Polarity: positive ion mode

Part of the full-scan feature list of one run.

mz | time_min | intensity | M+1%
628.577 | 17.65 | 3.0e1 | -
974.806 | 17.65 | 2.4e1 | -
909.797 | 17.65 | 1.4e1 | -
672.635 | 17.66 | 4.4e1 | 69
702.868 | 17.66 | 4.3e1 | -
537.919 | 17.66 | 2.8e1 | -
492.447 | 17.66 | 1.5e1 | -
658.614 | 17.66 | 3.8e1 | -
522.492 | 17.66 | 3.3e1 | -
613.543 | 17.66 | 3.0e1 | -
510.506 | 17.66 | 2.8e1 | -
697.660 | 17.66 | 2.4e1 | -
493.463 | 17.66 | 1.9e1 | -
197.977 | 17.66 | 1.3e1 | -
690.662 | 17.67 | 4.3e1 | -
686.647 | 17.68 | 3.4e1 | -
838.840 | 17.68 | 3.1e1 | -
541.543 | 17.68 | 2.5e1 | -
570.585 | 17.68 | 2.1e1 | -
630.585 | 17.69 | 4.5e1 | -
702.855 | 17.69 | 4.2e1 | -
589.544 | 17.69 | 3.9e1 | -
714.663 | 17.69 | 3.3e1 | -
573.510 | 17.69 | 2.4e1 | -
102.091 | 17.69 | 1.6e1 | -
701.668 | 17.70 | 2.7e1 | -
641.571 | 17.70 | 2.5e1 | -
145.984 | 17.70 | 1.6e1 | -
242.931 | 17.70 | 1.3e1 | -
665.652 | 17.71 | 4.4e1 | -
615.548 | 17.71 | 4.4e1 | -
563.526 | 17.71 | 4.3e1 | -
643.592 | 17.71 | 3.2e1 | -
482.466 | 17.71 | 1.3e1 | -
401.942 | 17.72 | 3.1e1 | -
534.502 | 17.72 | 3.0e1 | -
326.881 | 17.72 | 2.4e1 | -
597.498 | 17.72 | 1.5e1 | -
229.145 | 17.72 | 1.4e1 | -
702.686 | 17.72 | 4.0e1 | -
689.645 | 17.72 | 3.8e1 | -
561.509 | 17.72 | 3.6e1 | -
498.495 | 17.72 | 1.9e1 | -
503.419 | 17.72 | 1.9e1 | -
809.835 | 17.72 | 1.7e1 | -
504.467 | 17.72 | 1.6e1 | -
562.532 | 17.73 | 4.4e1 | -
587.509 | 17.73 | 3.6e1 | -
531.450 | 17.73 | 2.6e1 | -
586.526 | 17.73 | 2.5e1 | -
520.479 | 17.73 | 2.5e1 | -
577.537 | 17.74 | 4.4e1 | -
536.521 | 17.74 | 4.3e1 | -
686.657 | 17.74 | 3.7e1 | -
532.484 | 17.74 | 2.0e1 | -
715.686 | 17.74 | 1.8e1 | -
557.585 | 17.74 | 1.0e1 | -
273.173 | 17.75 | 4.3e1 | -
581.570 | 17.75 | 4.1e1 | -
704.675 | 17.75 | 4.0e1 | -
732.723 | 17.75 | 3.6e1 | -
583.602 | 17.75 | 2.3e1 | -
598.514 | 17.75 | 2.3e1 | -
525.522 | 17.75 | 2.1e1 | -
598.810 | 17.75 | 1.4e1 | -
456.835 | 17.75 | 8.1e0 | -
551.533 | 17.76 | 3.2e1 | -
531.458 | 17.76 | 2.4e1 | -
484.486 | 17.76 | 1.9e1 | -
629.578 | 17.77 | 3.4e1 | -
537.516 | 17.77 | 2.5e1 | -
762.733 | 17.77 | 2.3e1 | -
588.534 | 17.77 | 4.3e1 | -
548.522 | 17.77 | 3.9e1 | -
565.540 | 17.78 | 4.3e1 | -
563.536 | 17.78 | 3.5e1 | -
495.484 | 17.79 | 1.3e1 | -
139.930 | 17.83 | 3.7e1 | -
389.826 | 17.83 | 2.9e1 | -
434.724 | 17.84 | 2.9e1 | -
446.714 | 17.87 | 2.7e1 | -
358.812 | 17.88 | 4.4e1 | -
313.820 | 17.88 | 3.7e1 | -
353.837 | 17.88 | 3.4e1 | -
283.909 | 17.88 | 2.6e1 | -
312.806 | 17.88 | 1.3e1 | -
251.923 | 17.88 | 1.0e1 | -
561.674 | 17.88 | 7.1e0 | -
133.933 | 17.88 | 4.1e1 | -
293.856 | 17.88 | 3.5e1 | -
436.715 | 17.88 | 1.4e1 | -
397.746 | 17.89 | 1.4e1 | -
570.676 | 17.89 | 6.1e0 | -
124.960 | 17.90 | 2.0e1 | -
126.967 | 17.91 | 2.4e1 | -
301.893 | 17.91 | 2.0e1 | -
183.991 | 17.93 | 3.1e1 | -
202.020 | 17.93 | 1.3e1 | -
110.523 | 17.94 | 4.1e1 | -
145.933 | 17.94 | 3.2e1 | -
